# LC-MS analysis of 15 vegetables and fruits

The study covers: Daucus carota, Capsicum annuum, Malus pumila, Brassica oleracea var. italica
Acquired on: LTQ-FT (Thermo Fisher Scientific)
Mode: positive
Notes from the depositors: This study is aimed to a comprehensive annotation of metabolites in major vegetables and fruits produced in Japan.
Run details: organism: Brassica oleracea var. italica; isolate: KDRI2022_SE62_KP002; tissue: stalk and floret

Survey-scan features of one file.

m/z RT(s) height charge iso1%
515.322 4317 2.3e5 1 27
715.329 4317 1.5e5 1 38
699.356 4321 1.8e5 1 36
387.180 4363 9.2e5 1 25
404.206 4363 5.5e5 1 25
425.136 4363 1.7e5 1 23
418.222 4363 1.4e5 1 24
790.379 4365 5.4e5 1 50
811.308 4365 2.4e5 1 48
249.206 4371 2.1e5 1 16
325.237 4390 8.8e5 1 20
504.316 4390 8.6e5 1 29
469.279 4390 7.9e5 1 29
487.290 4390 3.7e5 1 31
509.272 4390 1.6e5 1 28
525.245 4390 1.5e5 1 26
694.399 4399 1.0e6 1 34
677.372 4399 7.6e5 1 36
353.268 4399 5.1e5 1 24
515.321 4399 2.5e5 1 30
699.356 4405 2.8e5 1 46
715.328 4405 2.0e5 - -
929.450 4407 5.4e5 1 54
253.085 4411 2.4e7 1 18
505.163 4411 1.5e6 1 34
747.085 4411 1.6e5 - -
677.022 4414 2.9e5 - -
675.750 4414 2.6e5 - -
612.644 4414 2.4e5 - -
614.740 4414 2.3e5 - -
843.094 4414 1.9e5 - -
476.276 4435 8.6e6 1 27
951.545 4435 1.3e6 1 54
335.258 4435 4.6e5 1 24
364.320 4435 3.5e5 1 25
568.304 4435 1.4e5 - -
962.559 4448 1.6e5 1 50
504.316 4458 6.9e5 1 28
325.237 4458 6.4e5 1 21
487.290 4458 3.0e5 1 29
509.272 4458 1.8e5 1 26
525.245 4458 1.6e5 1 27
476.276 4508 1.6e7 1 26
951.547 4508 2.7e6 1 52
335.258 4508 2.0e5 1 20
518.323 4586 1.3e7 1 30
1035.640 4586 2.7e6 1 60
452.277 4607 2.1e5 1 30
468.308 4624 1.9e5 1 26
518.323 4664 2.8e7 1 29
1035.640 4664 6.8e6 1 57
545.283 4664 1.7e5 2 53
1062.601 4664 1.6e5 2 106
537.299 4664 1.4e5 2 53
520.266 4676 1.7e5 1 25
494.324 4705 3.8e5 1 27
478.292 4716 6.9e6 1 26
955.578 4716 6.9e5 1 51
337.273 4716 3.8e5 1 21
440.277 4736 2.2e5 1 23
485.287 4773 4.8e5 1 26
478.292 4797 1.2e7 1 26
955.579 4797 1.7e6 1 51
494.324 4797 6.8e5 1 25
962.574 4797 2.1e5 1 59
337.274 4797 1.6e5 1 25
353.268 4854 5.6e5 1 22
532.348 4854 5.3e5 1 33
497.310 4854 3.9e5 1 30
515.321 4854 1.4e5 1 31
553.277 4854 1.4e5 1 31
546.320 4885 5.1e5 1 30
520.339 4924 9.1e6 1 29
1039.673 4924 9.6e5 1 59
353.268 4924 5.3e5 1 24
532.348 4924 3.7e5 1 35
515.322 4924 1.6e5 1 31
583.415 4937 1.8e5 1 44
454.292 4942 7.4e5 1 24
482.324 4975 3.7e5 1 26
277.216 5022 1.9e5 1 20
520.339 5027 1.6e7 1 29
1039.673 5027 2.9e6 1 59
973.626 5038 8.8e5 1 50
454.293 5046 1.0e7 1 24
907.578 5046 1.8e6 1 47
313.274 5046 1.7e5 1 19
1048.574 5050 6.5e5 1 54
595.288 5056 1.3e6 1 31
577.277 5060 2.3e5 1 30
480.308 5080 3.2e5 1 27
480.308 5176 4.5e6 1 26
959.609 5179 4.0e5 1 53
293.211 5228 1.5e5 1 20
325.237 5257 4.8e5 1 22
496.340 5266 1.0e6 1 27
595.288 5274 3.0e5 1 28
468.308 5278 6.0e5 1 24
577.277 5278 2.2e5 1 28
546.355 5316 1.6e5 1 30
325.237 5320 2.7e5 1 21
496.339 5429 1.3e7 1 27
991.671 5429 3.5e6 1 53
1017.689 5455 2.0e5 1 47
522.355 5464 6.4e5 1 30
660.424 5519 1.5e5 1 37
322.274 5564 5.5e5 1 22
602.390 5599 1.9e5 1 36
522.355 5670 3.6e6 1 29
1043.705 5670 4.9e5 1 59
353.268 5712 9.9e5 1 22
647.543 5712 4.0e5 1 49
335.258 5712 2.1e5 1 19
353.268 5784 9.9e5 1 22
647.543 5784 6.4e5 1 48
261.221 5784 1.6e5 1 17
278.248 5816 1.6e5 1 22
327.271 5857 1.7e5 1 23
403.232 5866 4.8e5 1 24
329.159 5866 1.4e5 1 18
324.290 5900 5.6e5 1 21
482.324 5943 2.1e5 1 27
649.559 6004 3.1e5 1 46
355.284 6004 1.5e5 1 24
610.185 6027 1.2e6 1 58
624.200 6027 4.8e5 1 55
643.588 6027 4.7e5 1 50
639.556 6027 2.2e5 - -
684.204 6027 1.8e5 1 68
885.793 6031 1.3e6 1 74
666.604 6031 8.2e5 1 56
937.863 6031 7.2e5 1 76
609.272 6031 2.7e5 1 41
951.843 6031 2.0e5 1 75
1250.147 6031 1.9e5 1 106
653.576 6031 1.7e5 1 61
788.563 6031 1.7e5 1 49
640.562 6031 1.5e5 1 51
649.560 6044 2.2e5 1 45
639.281 6057 1.6e5 1 53
618.427 6061 1.4e5 - -
655.277 6065 9.7e5 1 39
533.348 6065 3.5e5 - -
280.263 6080 3.8e5 1 19
592.549 6080 2.9e5 1 42
375.268 6087 1.9e5 1 26
616.458 6091 3.7e6 1 42
654.414 6091 2.2e5 1 40
598.448 6091 1.9e5 1 42
647.500 6091 1.4e5 1 40
638.440 6091 1.4e5 1 44
551.359 6106 1.6e5 1 33
614.441 6112 1.7e5 1 41
607.255 6158 1.9e6 1 40
666.604 6166 7.4e5 1 54
937.865 6166 5.5e5 1 81
653.573 6166 3.9e5 1 52
887.809 6166 1.8e5 1 69
1250.151 6166 1.6e5 1 101
326.305 6166 1.6e5 - -
617.421 6202 9.3e5 1 40
616.411 6202 3.0e5 - -
615.405 6202 1.8e5 - -
609.272 6224 1.8e5 1 41
600.416 6239 1.7e6 1 46
599.410 6239 1.3e6 - -
583.416 6239 2.1e5 1 41
926.587 6251 3.9e5 1 52
609.272 6254 3.8e5 1 36
643.315 6282 2.4e5 1 45
623.289 6288 3.8e5 1 40
864.270 6291 2.1e6 1 81
878.286 6291 2.0e5 1 76
871.181 6291 1.9e5 1 81
815.218 6291 1.4e5 - -
850.254 6295 2.0e6 1 85
